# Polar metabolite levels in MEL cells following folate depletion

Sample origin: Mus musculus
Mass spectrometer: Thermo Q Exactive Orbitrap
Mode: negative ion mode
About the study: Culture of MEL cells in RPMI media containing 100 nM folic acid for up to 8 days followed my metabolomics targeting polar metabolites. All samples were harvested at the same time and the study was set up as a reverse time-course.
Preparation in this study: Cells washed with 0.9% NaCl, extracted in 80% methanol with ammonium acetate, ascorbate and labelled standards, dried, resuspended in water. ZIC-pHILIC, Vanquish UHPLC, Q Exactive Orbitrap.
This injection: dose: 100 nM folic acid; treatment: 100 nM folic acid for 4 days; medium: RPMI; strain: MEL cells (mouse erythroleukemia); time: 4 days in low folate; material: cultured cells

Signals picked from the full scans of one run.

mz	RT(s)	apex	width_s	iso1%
267.234	478	3.1e4	21	-
173.046	478	3.0e4	12	-
125.036	478	2.9e4	14	-
233.155	478	2.9e4	14	-
152.535	478	2.8e4	16	-
296.027	478	2.4e4	14	-
429.153	478	2.3e4	12	-
144.007	480	8.0e4	58	-
162.041	480	7.4e4	71	-
378.135	480	6.5e4	14	-
215.013	480	5.4e4	35	-
238.128	480	4.0e4	46	-
204.914	480	3.9e4	30	-
325.167	480	3.8e4	9	-
162.013	480	3.7e4	12	-
217.047	480	3.5e4	19	-
820.576	480	2.8e4	9	-
182.007	480	2.5e4	9	-
264.055	482	2.6e5	16	-
130.051	482	1.4e5	19	-
262.094	482	1.2e5	14	-
87.020	482	8.5e4	16	-
187.062	482	4.1e4	30	-
151.997	482	3.6e4	21	-
163.062	482	3.5e4	21	-
253.094	482	3.1e4	9	-
232.925	485	2.0e5	16	-
383.116	485	1.3e5	14	-
154.948	485	1.0e5	65	-
250.094	485	9.4e4	16	-
173.958	485	8.1e4	49	-
131.035	485	7.5e4	78	-
406.045	485	5.4e4	53	-
216.033	485	5.4e4	53	-
174.955	485	4.8e4	55	-
192.973	485	4.8e4	37	-
234.034	485	3.9e4	14	-
236.106	485	3.6e4	58	-
112.004	485	3.6e4	39	-
179.057	485	3.5e4	14	-
